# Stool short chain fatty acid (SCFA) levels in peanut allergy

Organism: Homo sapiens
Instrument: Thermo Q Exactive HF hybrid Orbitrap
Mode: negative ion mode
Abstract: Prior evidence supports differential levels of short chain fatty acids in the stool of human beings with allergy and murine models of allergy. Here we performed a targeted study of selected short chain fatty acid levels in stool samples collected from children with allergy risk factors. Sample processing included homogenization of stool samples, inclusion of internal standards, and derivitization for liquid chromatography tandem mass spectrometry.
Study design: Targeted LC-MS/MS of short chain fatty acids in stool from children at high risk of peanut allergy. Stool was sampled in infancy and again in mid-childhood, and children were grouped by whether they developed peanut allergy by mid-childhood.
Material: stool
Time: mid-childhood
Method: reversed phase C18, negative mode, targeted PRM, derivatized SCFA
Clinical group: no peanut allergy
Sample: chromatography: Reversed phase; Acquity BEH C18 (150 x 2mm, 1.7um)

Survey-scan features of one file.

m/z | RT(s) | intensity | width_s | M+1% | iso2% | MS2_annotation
214.101 | 424 | 4.2e5 | 6 | - | - |
281.092 | 424 | 1.8e5 | 4 | - | - |
203.939 | 424 | 1.7e5 | 13 | - | - |
205.839 | 424 | 1.6e5 | 3 | - | - |
207.836 | 424 | 1.5e5 | 2 | - | - |
276.100 | 424 | 1.4e5 | 4 | - | - |
223.798 | 424 | 1.3e5 | 2 | - | - |
197.807 | 424 | 1.2e5 | 2 | - | - |
221.800 | 424 | 1.1e5 | 3 | - | - |
180.923 | 424 | 1.1e5 | 3 | - | - |
426.015 | 424 | 1.0e5 | 4 | - | - |
195.810 | 424 | 9.9e4 | 4 | - | - |
199.124 | 424 | 9.6e4 | 6 | - | - |
358.027 | 424 | 7.5e4 | 6 | - | - |
427.216 | 424 | 6.4e4 | 3 | - | - |
225.796 | 424 | 6.2e4 | 6 | - | - |
205.937 | 424 | 6.0e4 | 8 | - | - |
327.085 | 424 | 5.6e4 | 5 | - | - |
313.029 | 424 | 5.7e4 | 7 | - | - |
174.030 | 425 | 6.4e4 | 14 | - | - |
187.073 | 427 | 7.1e4 | 4 | - | - |
208.072 | 427 | 4.6e6 | 6 | 10 | - |
244.049 | 427 | 1.5e5 | 5 | - | - |
213.048 | 427 | 1.1e5 | 3 | - | - |
316.094 | 431 | 1.4e5 | 5 | - | - |
342.092 | 441 | 8.7e4 | 5 | - | - |
341.089 | 442 | 5.1e5 | 6 | - | - |
234.052 | 449 | 4.4e5 | 6 | 11 | - |
266.078 | 450 | 1.1e6 | 6 | 12 | - |
260.044 | 450 | 4.4e5 | 5 | 11 | - |
306.050 | 450 | 1.9e5 | 4 | - | - |
174.030 | 451 | 5.6e4 | 12 | - | - |
296.144 | 453 | 2.2e5 | 5 | 16 | - |
272.035 | 455 | 7.8e4 | 5 | - | - |
284.071 | 479 | 1.1e5 | 4 | - | - |
252.099 | 480 | 5.0e5 | 5 | 12 | - |
190.038 | 480 | 5.7e4 | 44 | - | - |
326.101 | 480 | 5.6e4 | 39 | - | - |
254.068 | 482 | 5.6e4 | 18 | - | - |
189.041 | 483 | 1.8e5 | 37 | - | - |
249.063 | 483 | 5.7e4 | 7 | - | - |
255.110 | 483 | 5.6e4 | 41 | - | - |
283.131 | 483 | 5.5e4 | 32 | - | - |
225.099 | 484 | 9.4e4 | 34 | - | - |
187.073 | 484 | 9.0e4 | 34 | - | - |
355.128 | 485 | 5.8e4 | 31 | - | - |
277.094 | 485 | 5.9e4 | 22 | - | - |
202.109 | 485 | 5.8e4 | 31 | - | - |
333.132 | 490 | 5.8e4 | 31 | - | - |
344.111 | 490 | 5.6e4 | 38 | - | - |
303.914 | 491 | 5.6e4 | 9 | - | - |
163.025 | 492 | 6.2e4 | 4 | - | - |
174.050 | 492 | 5.7e4 | 21 | - | - |
225.168 | 492 | 3.0e5 | 2 | - | - |
184.028 | 493 | 7.4e4 | 119 | - | - |
370.030 | 493 | 6.8e4 | 3 | - | - |
310.124 | 493 | 6.3e4 | 3 | - | - |
226.104 | 494 | 5.3e5 | 6 | - | - |
309.140 | 494 | 1.0e5 | 6 | - | - |
228.099 | 494 | 6.2e4 | 21 | - | - |
225.107 | 494 | 5.2e7 | 6 | 11 | 1 |
261.084 | 494 | 1.3e6 | 5 | 11 | 29 |
209.112 | 494 | 7.2e5 | 6 | - | - |
451.222 | 494 | 1.8e5 | 3 | - | - |
293.095 | 494 | 1.7e5 | 4 | - | - |
211.128 | 494 | 1.7e5 | 5 | - | - |
203.939 | 494 | 9.5e4 | 6 | - | - |
288.103 | 494 | 7.7e4 | 4 | - | - |
438.017 | 494 | 5.8e4 | 4 | - | - |
296.144 | 494 | 5.9e4 | 3 | - | - |
187.073 | 495 | 1.2e5 | 4 | - | - |
281.090 | 495 | 5.7e4 | 11 | - | - |
231.063 | 495 | 7.3e4 | 5 | - | - |
333.122 | 495 | 7.0e4 | 32 | - | - |
332.112 | 495 | 6.5e4 | 32 | - | - |
241.073 | 495 | 6.5e4 | 13 | - | - |
171.040 | 495 | 6.5e4 | 15 | - | - |
190.038 | 495 | 6.4e4 | 47 | - | - |
278.126 | 495 | 6.1e4 | 23 | - | - |
191.076 | 495 | 5.9e4 | 29 | - | - |
159.055 | 495 | 5.9e4 | 4 | - | - |
211.039 | 495 | 5.8e4 | 34 | - | - |
310.116 | 495 | 5.8e4 | 35 | - | - |
215.077 | 495 | 5.7e4 | 29 | - | - |
282.100 | 495 | 5.6e4 | 25 | - | - |
327.121 | 496 | 7.3e4 | 19 | - | - |
277.094 | 496 | 6.9e4 | 5 | - | - |
290.101 | 496 | 6.5e4 | 12 | - | - |
182.093 | 496 | 6.4e4 | 7 | - | - |
311.101 | 496 | 5.9e4 | 8 | - | - |
202.109 | 496 | 5.9e4 | 6 | - | - |
284.115 | 496 | 5.9e4 | 8 | - | - |
358.127 | 496 | 5.8e4 | 20 | - | - |
305.137 | 496 | 5.7e4 | 9 | - | - |
254.068 | 496 | 6.0e4 | 11 | - | - |
229.050 | 498 | 7.0e4 | 74 | - | - |
249.063 | 498 | 6.9e4 | 5 | - | - |
336.122 | 498 | 6.5e4 | 21 | - | - |
329.137 | 498 | 5.9e4 | 20 | - | - |
365.148 | 498 | 5.7e4 | 22 | - | - |
272.127 | 498 | 5.5e4 | 9 | - | - |
341.112 | 498 | 5.5e4 | 4 | - | - |
275.011 | 499 | 1.0e5 | 101 | - | - |
229.132 | 499 | 9.4e4 | 4 | - | - |
254.060 | 499 | 8.9e4 | 5 | - | - |
203.938 | 499 | 7.0e4 | 4 | - | - |
210.115 | 499 | 6.5e4 | 12 | - | - |
241.102 | 499 | 5.6e4 | 4 | - | - |
224.099 | 499 | 2.0e5 | 5 | - | - |
187.073 | 500 | 1.3e5 | 2 | - | - |
225.046 | 500 | 4.2e5 | 3 | - | - |
327.033 | 500 | 7.9e4 | 4 | - | - |
310.931 | 500 | 6.8e4 | 3 | - | - |
188.023 | 500 | 6.0e4 | 67 | - | - |
281.950 | 500 | 5.8e4 | 4 | - | - |
194.973 | 501 | 4.9e5 | 164 | - | - |
196.971 | 501 | 2.3e5 | 145 | - | - |
370.030 | 501 | 7.8e4 | 5 | - | - |
296.100 | 501 | 5.7e4 | 20 | - | - |
262.088 | 501 | 1.6e5 | 4 | - | - |
451.222 | 501 | 1.6e5 | 4 | - | - |
271.113 | 501 | 8.0e4 | 6 | - | - |
288.103 | 501 | 6.4e4 | 4 | - | - |
174.030 | 501 | 1.1e5 | 5 | - | - |
228.052 | 501 | 8.0e4 | 8 | - | - |
291.085 | 501 | 8.0e4 | 11 | - | - |
177.066 | 501 | 6.6e4 | 12 | - | - |
167.035 | 501 | 6.2e4 | 10 | - | - |
251.090 | 501 | 6.0e4 | 15 | - | - |
198.041 | 501 | 5.8e4 | 26 | - | - |
293.116 | 501 | 5.8e4 | 14 | - | - |
310.124 | 501 | 5.7e4 | 4 | - | - |
258.065 | 501 | 9.4e4 | 5 | - | - |
202.039 | 501 | 7.3e4 | 94 | - | - |
226.050 | 501 | 5.7e4 | 3 | - | - |
174.049 | 502 | 5.7e4 | 10 | - | - |
222.088 | 502 | 3.7e6 | 6 | 11 | - | C10H12N3O3-
326.101 | 502 | 5.6e4 | 9 | - | - |
187.073 | 502 | 1.0e5 | 7 | - | - |
325.094 | 509 | 1.8e5 | 5 | - | - |
198.041 | 509 | 5.7e4 | 5 | - | - |
187.073 | 510 | 1.2e5 | 5 | - | - |
318.121 | 510 | 5.6e4 | 20 | - | - |
233.115 | 511 | 6.0e4 | 11 | - | - |
254.068 | 512 | 6.2e4 | 11 | - | - |
293.127 | 512 | 5.8e4 | 7 | - | - |
333.122 | 512 | 5.8e4 | 2 | - | - |
299.101 | 512 | 5.6e4 | 6 | - | - |
187.073 | 513 | 1.2e5 | 6 | - | - |
316.198 | 513 | 1.1e5 | 5 | - | - |
344.148 | 513 | 6.5e4 | 27 | - | - |
188.067 | 513 | 6.6e4 | 31 | - | - |
218.057 | 513 | 6.3e4 | 2 | - | - |
249.063 | 513 | 6.3e4 | 13 | - | - |
290.101 | 513 | 6.2e4 | 18 | - | - |
344.111 | 513 | 6.2e4 | 16 | - | - |
320.127 | 513 | 6.1e4 | 18 | - | - |
295.116 | 513 | 5.7e4 | 4 | - | - |
255.110 | 513 | 5.7e4 | 13 | - | - |
347.138 | 513 | 5.7e4 | 9 | - | - |
156.077 | 513 | 5.7e4 | 14 | - | - |
323.101 | 513 | 5.6e4 | 6 | - | - |
156.031 | 513 | 5.6e4 | 6 | - | - |
345.132 | 513 | 5.6e4 | 8 | - | - |
303.085 | 513 | 5.5e4 | 2 | - | - |
324.132 | 513 | 5.5e4 | 4 | - | - |
349.127 | 513 | 5.5e4 | 6 | - | - |
199.083 | 514 | 6.9e4 | 3 | - | - |
417.117 | 515 | 2.0e5 | 5 | - | - |
187.073 | 518 | 8.5e4 | 2 | - | - |
187.073 | 521 | 1.3e5 | 4 | - | - |
159.056 | 521 | 6.6e4 | 31 | - | - |
241.073 | 521 | 6.5e4 | 22 | - | - |
200.082 | 521 | 6.1e4 | 12 | - | - |
320.111 | 521 | 5.9e4 | 10 | - | - |
352.128 | 521 | 5.5e4 | 5 | - | - |
349.117 | 521 | 7.8e4 | 10 | - | - |
281.090 | 521 | 7.4e4 | 16 | - | - |
279.121 | 521 | 7.0e4 | 32 | - | - |
281.079 | 521 | 6.9e4 | 23 | - | - |
365.148 | 521 | 6.8e4 | 25 | - | - |
321.132 | 521 | 6.8e4 | 31 | - | - |
356.148 | 521 | 6.8e4 | 15 | - | - |
363.133 | 521 | 6.4e4 | 8 | - | - |
300.110 | 521 | 6.2e4 | 27 | - | - |
177.066 | 521 | 6.0e4 | 22 | - | - |
251.090 | 523 | 6.7e4 | 26 | - | - |
254.068 | 523 | 5.9e4 | 28 | - | - |
354.143 | 523 | 5.5e4 | 13 | - | - |
259.131 | 523 | 6.3e4 | 5 | - | - |
266.079 | 523 | 6.1e4 | 17 | - | - |
333.122 | 523 | 5.9e4 | 13 | - | - |
301.117 | 524 | 6.3e4 | 6 | - | - |
378.143 | 524 | 6.1e4 | 24 | - | - |
308.100 | 524 | 6.1e4 | 35 | - | - |
161.056 | 524 | 5.7e4 | 38 | - | - |
291.085 | 524 | 5.6e4 | 21 | - | - |
240.074 | 524 | 5.5e4 | 7 | - | - |
302.126 | 524 | 5.5e4 | 7 | - | - |
187.073 | 524 | 1.2e5 | 6 | - | - |
282.100 | 525 | 5.5e4 | 24 | - | - |
341.112 | 526 | 5.8e4 | 10 | - | - |
191.076 | 526 | 5.5e4 | 9 | - | - |
231.063 | 526 | 6.1e4 | 30 | - | - |
347.138 | 527 | 5.5e4 | 5 | - | - |
387.106 | 529 | 2.0e6 | 5 | 17 | - |
310.160 | 529 | 1.1e5 | 5 | - | - |
455.094 | 529 | 7.5e4 | 4 | - | - |
423.083 | 529 | 7.0e4 | 4 | - | - |
199.083 | 529 | 5.7e4 | 3 | - | - |
188.067 | 529 | 5.5e4 | 5 | - | - |
174.049 | 530 | 6.0e4 | 25 | - | - |
170.035 | 530 | 5.8e4 | 7 | - | - |
156.041 | 531 | 1.5e5 | 77 | - | - |
187.073 | 532 | 1.4e5 | 4 | - | - |
213.063 | 532 | 6.9e4 | 35 | - | - |
198.041 | 532 | 6.8e4 | 23 | - | - |
163.025 | 532 | 6.5e4 | 3 | - | - |
211.039 | 532 | 6.1e4 | 5 | - | - |
322.142 | 532 | 6.1e4 | 10 | - | - |
350.148 | 532 | 5.8e4 | 5 | - | - |
302.126 | 532 | 5.7e4 | 7 | - | - |
199.083 | 532 | 5.9e4 | 4 | - | - |
298.142 | 533 | 6.9e4 | 14 | - | - |
156.031 | 533 | 6.5e4 | 13 | - | - |
259.131 | 533 | 5.8e4 | 11 | - | - |
251.069 | 533 | 5.7e4 | 2 | - | - |
380.159 | 533 | 5.5e4 | 6 | - | - |
187.073 | 534 | 1.4e5 | 3 | - | - |
345.132 | 534 | 7.4e4 | 18 | - | - |
215.076 | 534 | 7.2e4 | 17 | - | - |
281.127 | 534 | 6.5e4 | 6 | - | - |
171.040 | 534 | 5.7e4 | 35 | - | - |
202.081 | 534 | 6.4e4 | 10 | - | - |
218.057 | 534 | 6.2e4 | 5 | - | - |
263.115 | 534 | 6.1e4 | 12 | - | - |
227.057 | 534 | 5.7e4 | 5 | - | - |
295.131 | 534 | 5.5e4 | 4 | - | - |
199.083 | 535 | 6.1e4 | 6 | - | - |
275.011 | 535 | 7.2e4 | 5 | - | - |
187.073 | 537 | 1.3e5 | 5 | - | - |
229.092 | 537 | 5.8e4 | 3 | - | - |
189.060 | 538 | 5.5e4 | 5 | - | - |
265.121 | 538 | 5.6e4 | 7 | - | - |
187.073 | 540 | 1.5e5 | 6 | - | - |
165.030 | 540 | 1.0e5 | 68 | - | - |
283.131 | 540 | 9.8e4 | 24 | - | - |
199.083 | 540 | 7.9e4 | 6 | - | - |
341.112 | 540 | 7.4e4 | 19 | - | - |
302.126 | 540 | 7.3e4 | 6 | - | - |
291.085 | 540 | 6.7e4 | 8 | - | - |
273.074 | 540 | 6.5e4 | 17 | - | - |
227.057 | 540 | 6.3e4 | 8 | - | - |
174.049 | 540 | 6.3e4 | 7 | - | - |
334.117 | 540 | 6.3e4 | 11 | - | - |
335.111 | 540 | 6.1e4 | 5 | - | - |
200.082 | 540 | 5.9e4 | 6 | - | - |
343.116 | 540 | 5.9e4 | 4 | - | - |
315.133 | 540 | 5.7e4 | 12 | - | - |
249.074 | 540 | 5.7e4 | 8 | - | - |
360.143 | 541 | 6.7e4 | 20 | - | - |
326.101 | 541 | 6.5e4 | 32 | - | - |
151.025 | 541 | 6.3e4 | 15 | - | - |
362.149 | 541 | 6.1e4 | 5 | - | - |
323.101 | 541 | 6.0e4 | 3 | - | - |
177.066 | 542 | 7.7e4 | 28 | - | - |
344.111 | 542 | 6.9e4 | 27 | - | - |
216.077 | 542 | 6.8e4 | 26 | - | - |
249.063 | 542 | 6.3e4 | 4 | - | - |
295.131 | 542 | 6.3e4 | 6 | - | - |
281.079 | 542 | 6.1e4 | 6 | - | - |
329.112 | 542 | 5.5e4 | 5 | - | - |
255.110 | 544 | 8.7e4 | 30 | - | - |
175.051 | 544 | 6.2e4 | 6 | - | - |
299.101 | 544 | 5.5e4 | 2 | - | - |
360.143 | 545 | 6.4e4 | 8 | - | - |
198.041 | 545 | 6.4e4 | 16 | - | - |
160.087 | 545 | 5.9e4 | 5 | - | - |
401.122 | 546 | 9.9e4 | 5 | - | - |
329.137 | 546 | 8.8e4 | 16 | - | - |
199.082 | 546 | 7.2e4 | 8 | - | - |
349.127 | 546 | 6.4e4 | 6 | - | - |
259.131 | 546 | 6.3e4 | 10 | - | - |
230.078 | 546 | 6.3e4 | 12 | - | - |
205.092 | 546 | 6.0e4 | 8 | - | - |
180.088 | 546 | 5.9e4 | 20 | - | - |
210.063 | 546 | 5.9e4 | 3 | - | - |
185.067 | 546 | 5.6e4 | 13 | - | - |
370.127 | 546 | 5.6e4 | 6 | - | - |
231.063 | 546 | 6.4e4 | 14 | - | - |
363.143 | 546 | 5.5e4 | 3 | - | - |
182.093 | 546 | 5.5e4 | 14 | - | - |
187.073 | 547 | 1.7e5 | 3 | - | - |
215.128 | 547 | 1.3e5 | 6 | - | - |
233.115 | 547 | 8.3e4 | 41 | - | - |
229.109 | 547 | 7.3e4 | 6 | - | - |
311.101 | 547 | 7.1e4 | 25 | - | - |
156.031 | 547 | 7.0e4 | 3 | - | - |
209.058 | 547 | 6.7e4 | 11 | - | - |
279.121 | 547 | 6.7e4 | 17 | - | - |
350.148 | 547 | 6.1e4 | 11 | - | - |
189.060 | 547 | 6.0e4 | 2 | - | - |
198.067 | 547 | 5.8e4 | 14 | - | - |
239.115 | 547 | 5.7e4 | 4 | - | - |
295.131 | 547 | 5.6e4 | 4 | - | - |
266.115 | 548 | 8.8e5 | 5 | 12 | - |
202.081 | 548 | 6.8e4 | 13 | - | - |
248.960 | 550 | 6.4e4 | 11 | - | - |
187.073 | 550 | 1.4e5 | 3 | - | - |
251.069 | 550 | 6.9e4 | 14 | - | - |
263.115 | 550 | 6.5e4 | 6 | - | - |
281.127 | 550 | 5.5e4 | 11 | - | - |
347.138 | 550 | 7.1e4 | 36 | - | - |
161.056 | 550 | 5.9e4 | 14 | - | - |
344.111 | 550 | 5.7e4 | 6 | - | - |
290.116 | 550 | 5.6e4 | 11 | - | - |
243.063 | 551 | 5.8e4 | 7 | - | - |
262.085 | 551 | 5.8e4 | 3 | - | - |
174.086 | 551 | 5.6e4 | 2 | - | - |
199.083 | 552 | 6.2e4 | 7 | - | - |
308.100 | 552 | 6.3e4 | 18 | - | - |
275.011 | 553 | 8.7e4 | 12 | - | - |
295.131 | 553 | 6.8e4 | 8 | - | - |
291.085 | 553 | 6.4e4 | 13 | - | - |
364.128 | 553 | 5.9e4 | 4 | - | - |
266.105 | 554 | 7.5e4 | 37 | - | - |
199.082 | 554 | 7.5e4 | 6 | - | - |
238.110 | 554 | 6.3e4 | 7 | - | - |
334.117 | 554 | 6.0e4 | 4 | - | - |
353.112 | 554 | 6.0e4 | 2 | - | - |
256.103 | 554 | 6.0e4 | 3 | - | - |
319.106 | 554 | 5.6e4 | 4 | - | - |
298.142 | 555 | 7.0e4 | 15 | - | - |
187.073 | 555 | 1.6e5 | 9 | - | - |
163.025 | 555 | 7.0e4 | 4 | - | - |
185.058 | 555 | 6.4e4 | 13 | - | - |
160.087 | 555 | 5.8e4 | 5 | - | - |
274.131 | 555 | 5.5e4 | 3 | - | - |
266.079 | 556 | 7.8e4 | 26 | - | - |
209.083 | 556 | 5.7e4 | 7 | - | - |
164.947 | 556 | 5.6e4 | 5 | - | - |
362.149 | 557 | 6.7e4 | 15 | - | - |
273.074 | 557 | 6.0e4 | 6 | - | - |
276.074 | 557 | 5.6e4 | 3 | - | - |
229.050 | 557 | 6.2e4 | 12 | - | - |
187.073 | 558 | 1.8e5 | 9 | - | - |
378.144 | 558 | 7.2e4 | 15 | - | - |
299.101 | 558 | 6.0e4 | 7 | - | - |
226.966 | 558 | 5.5e4 | 11 | - | - |
241.073 | 559 | 7.5e4 | 33 | - | - |
308.100 | 560 | 6.2e4 | 5 | - | - |
305.137 | 560 | 8.4e4 | 45 | - | - |
154.025 | 560 | 7.7e4 | 16 | - | - |
205.092 | 560 | 6.3e4 | 8 | - | - |
236.104 | 561 | 5.0e5 | 6 | - | - |
372.143 | 561 | 5.7e4 | 7 | - | - |
265.106 | 561 | 9.6e4 | 10 | - | - |
344.111 | 561 | 9.4e4 | 7 | - | - |
310.116 | 561 | 8.6e4 | 39 | - | - |
171.040 | 561 | 8.1e4 | 7 | - | - |
318.121 | 561 | 8.1e4 | 31 | - | - |
296.100 | 561 | 8.0e4 | 5 | - | - |
282.100 | 561 | 7.9e4 | 40 | - | - |
381.143 | 561 | 7.3e4 | 51 | - | - |
249.074 | 561 | 7.3e4 | 7 | - | - |
360.143 | 561 | 7.2e4 | 21 | - | - |
324.132 | 561 | 7.1e4 | 46 | - | - |
348.133 | 561 | 7.1e4 | 45 | - | - |
172.072 | 561 | 6.8e4 | 77 | - | - |
315.133 | 561 | 6.7e4 | 7 | - | - |
180.088 | 561 | 6.4e4 | 8 | - | - |
182.093 | 561 | 6.4e4 | 14 | - | - |
276.074 | 561 | 6.1e4 | 3 | - | - |
203.105 | 561 | 6.0e4 | 9 | - | - |
219.071 | 561 | 5.8e4 | 8 | - | - |
185.067 | 561 | 5.6e4 | 4 | - | - |
268.132 | 562 | 8.0e4 | 5 | - | - |
363.133 | 562 | 8.0e4 | 26 | - | - |
255.110 | 562 | 7.8e4 | 23 | - | - |
281.090 | 562 | 7.4e4 | 23 | - | - |
301.117 | 562 | 6.9e4 | 6 | - | - |
156.077 | 562 | 5.9e4 | 29 | - | - |
216.078 | 563 | 6.4e4 | 15 | - | - |
302.126 | 563 | 7.1e4 | 6 | - | - |
242.176 | 564 | 1.9e5 | 6 | - | - |
215.009 | 564 | 6.8e4 | 14 | - | - |
281.137 | 564 | 9.3e5 | 5 | 12 | 32 |
313.148 | 564 | 1.6e5 | 5 | - | - |
308.156 | 564 | 8.0e4 | 3 | - | - |
383.159 | 564 | 7.8e4 | 5 | - | - |
209.058 | 564 | 7.8e4 | 18 | - | - |
328.153 | 564 | 6.0e4 | 10 | - | - |
245.160 | 565 | 4.7e7 | 5 | 11 | 1 |
244.154 | 565 | 5.8e6 | 6 | - | - |
246.158 | 565 | 5.0e5 | 5 | - | - |
229.165 | 565 | 4.7e5 | 5 | - | - |
491.329 | 565 | 1.9e5 | 4 | - | - |
291.166 | 565 | 1.3e5 | 5 | - | - |
231.181 | 565 | 9.7e4 | 3 | - | - |
280.131 | 565 | 1.7e5 | 7 | - | - |
